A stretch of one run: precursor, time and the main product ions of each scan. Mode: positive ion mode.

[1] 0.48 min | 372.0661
strong (>30%): 98.9845 174.9919
medium (5-30%): 90.9774 111.0441 129.0554 147.0661 251.0002 260.0858 306.0153 306.0662 306.1012 327.0086
weak (<5%): 101.9357 119.1400 187.1383

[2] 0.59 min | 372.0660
strong (>30%): 98.9845 174.9922
medium (5-30%): 90.9770 111.0442 147.0654 246.9624 250.9998 306.0263 306.0730 306.1123 306.1377 325.8723 327.0060

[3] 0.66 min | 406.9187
strong (>30%): 90.9771 269.9611 292.9391
medium (5-30%): 176.9615 178.9583 218.9836 242.9629 251.9508 268.9599 290.9427 320.9035 338.9154 383.9103
weak (<5%): 200.9740 250.9508 269.9877 275.9065 291.9456 306.0750 306.1048 306.1342 306.1677 365.9021 378.9260

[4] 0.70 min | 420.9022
strong (>30%): 90.9771 306.9197
medium (5-30%): 176.9618 191.0767 204.9562 237.0696 238.9318 239.0685 256.9434 263.0854 290.9420 353.0503 370.9192
weak (<5%): 76.0459 80.9485 85.1014 90.0977 92.1040 119.0024 149.0240 150.0270 192.9402 238.0716 250.9345 261.0070 272.9427 312.3131 331.0687 352.9171 353.1278 374.9419 377.7780 392.9070

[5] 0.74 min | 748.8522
strong (>30%): 90.9771 158.9640 226.9513 272.9441
medium (5-30%): 204.9568 340.9312 362.9262 408.9188
weak (<5%): 294.9378

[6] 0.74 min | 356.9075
strong (>30%): 90.9771 220.9342 288.9212
medium (5-30%): 106.9509
weak (<5%): 116.0709 218.9833 219.9849 333.9635

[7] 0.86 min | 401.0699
strong (>30%): 227.0399 245.0505 305.0718 401.0691
medium (5-30%): 80.9484 82.9454 143.0191 145.0351 155.0190 161.0292 167.0192 173.0295 185.0299 197.0070 203.0399 239.0164 257.0266 263.0614 287.0620 306.0286 306.0602 306.0882 306.1163 383.1029
weak (<5%): 79.1003 97.0283 103.9606 283.9581 285.0009 398.1466

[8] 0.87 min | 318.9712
strong (>30%): 80.9484 203.0525
medium (5-30%): 138.9065 144.1022 198.9150
weak (<5%): 82.9455 84.0814 129.1031 210.9153 301.1490

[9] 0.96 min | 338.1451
strong (>30%): 338.1435
medium (5-30%): 176.0658 193.0585 226.0452 293.1217 321.1165
weak (<5%): 80.9482 96.1190 114.0173 114.0555 124.0373 152.0320 159.0274 159.0767 162.0768 168.0745 177.0625 192.0741 201.7777 210.0844 237.0872 248.0854 254.1125 306.0387 306.0677 306.0948 320.1323

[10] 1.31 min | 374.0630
strong (>30%): 98.9845 174.9926
medium (5-30%): 78.0853 90.9769 131.9530 175.0060 176.9896 178.0043 250.9999 252.9964 264.8713

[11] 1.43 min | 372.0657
strong (>30%): 98.9844 174.9919
medium (5-30%): 90.9772 129.0552 196.9639 215.0694 250.9998 291.8615 305.9898 306.0301 306.0635 327.0069

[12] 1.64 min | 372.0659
strong (>30%): 98.9846 174.9919
medium (5-30%): 90.9771 102.0168 138.8956 147.0646 250.9994 306.0176 306.0540 306.0847 325.8740 327.0091

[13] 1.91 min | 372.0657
strong (>30%): 98.9845 174.9920
medium (5-30%): 90.9774 114.9657 129.0552 129.8684 250.9998 306.0217 306.0580 306.0900 325.8726 327.0100

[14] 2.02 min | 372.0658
strong (>30%): 98.9845 174.9923
medium (5-30%): 129.0545 251.0000 305.9985 306.0440 306.0794 306.1500 327.0067

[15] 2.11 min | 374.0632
strong (>30%): 98.9846
medium (5-30%): 90.8704 90.9769 100.0387 170.8913 174.9922 176.9884 250.9993 252.9969 268.3379 303.9177 306.0131 306.0559 306.0889 327.8695
weak (<5%): 94.0207

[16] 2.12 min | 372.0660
strong (>30%): 98.9845 174.9918
medium (5-30%): 90.9773 111.0443 251.0006 253.9828 306.0227 306.0583 327.0097 342.1385
weak (<5%): 94.8784 110.0415 132.9789

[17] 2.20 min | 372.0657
strong (>30%): 98.9845 174.9922
medium (5-30%): 90.9766 101.0600 129.0547 147.0646 250.9997 297.3351 306.0006 306.0464 306.0829 306.1101 320.8340 323.8383

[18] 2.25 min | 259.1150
strong (>30%): 259.1150
medium (5-30%): 194.9402 217.9563
weak (<5%): 86.0966 101.8817 212.9509

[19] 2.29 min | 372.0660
strong (>30%): 98.9846 174.9920
medium (5-30%): 90.9773 129.0542 130.8464 147.0656 250.9999 261.3114 305.9787 306.0326 306.0648 306.0960 320.6560 327.0077
weak (<5%): 79.8751 312.2513

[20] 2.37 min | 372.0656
strong (>30%): 98.9845 174.9917
medium (5-30%): 90.9773 209.1123 250.9995 306.0347 306.0684 306.0994 327.0088

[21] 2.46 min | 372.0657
strong (>30%): 98.9845 174.9917
medium (5-30%): 87.0903 90.9770 147.0653 250.9995 325.8734 327.0067 349.3163
weak (<5%): 75.9081

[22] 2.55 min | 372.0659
strong (>30%): 98.9845 174.9918
medium (5-30%): 90.9771 147.0647 151.0881 251.0001 306.0042 306.0440 306.0768 306.1064 327.0085 365.3730
weak (<5%): 89.9050 131.1463

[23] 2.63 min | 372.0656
strong (>30%): 98.9846 174.9923
medium (5-30%): 90.9774 111.0447 250.9995 306.0572 306.0892 306.1181 325.8736 327.0094
weak (<5%): 306.0174

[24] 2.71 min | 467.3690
strong (>30%): 142.1226 160.1331 218.1749 276.2166 467.3687
medium (5-30%): 84.0813 334.2584
weak (<5%): 98.0968 102.0915 124.1122 200.1639 258.2059 306.0694

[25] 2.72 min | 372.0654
strong (>30%): 98.9846 174.9922
medium (5-30%): 178.9136 250.9992 306.0193 306.0512 306.0810 327.0082
weak (<5%): 89.9427 116.8835 204.1567

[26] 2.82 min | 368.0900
strong (>30%): 283.0736 299.0681 301.0842 327.0631 345.0738
medium (5-30%): 86.0970 98.9844 185.0013 243.0051 257.0209 281.0563 297.0530 299.0339 304.0681 317.0790
weak (<5%): 239.8824 245.0203

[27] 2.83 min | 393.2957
strong (>30%): 101.0601 202.1436 218.1749 329.1018
medium (5-30%): 84.9601 142.1225 301.1066 347.1120 393.2957
weak (<5%): 84.0813 98.0969 102.0916 124.1121 160.1334 306.0590 311.0898 319.1166

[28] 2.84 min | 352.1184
strong (>30%): 84.9602 301.1068 329.1016
medium (5-30%): 84.0814 90.9772 102.9710 283.0970 288.0924 306.0113 306.0447 306.0748 311.0914 319.1184 334.2492 347.1123
weak (<5%): 122.1537 220.1201 262.1484 287.0909

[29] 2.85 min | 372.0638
strong (>30%): 98.9845 174.9923 269.9937
medium (5-30%): 89.0602 129.0546 133.0860 190.2309 207.1105 207.1647 213.2504 225.9675 228.9842 230.0240 241.9984 250.9997 301.0492 327.1998 331.1039 366.4259

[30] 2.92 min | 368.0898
strong (>30%): 283.0734 299.0683 301.0843 327.0633 345.0737
medium (5-30%): 211.0168 281.0571 297.0529 317.0793
weak (<5%): 86.0970 157.9904 185.0005 209.1284 240.9907 257.0215 259.0016 271.0010 368.0902

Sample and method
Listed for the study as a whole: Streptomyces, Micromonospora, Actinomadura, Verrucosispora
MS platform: Q Exactive
Sample: material: bacterial culture crude extract; method: Q Exactive, C18, positive mode; strain: PTE-014; extract: ethyl acetate; medium: medium A1; time: 7 days
Data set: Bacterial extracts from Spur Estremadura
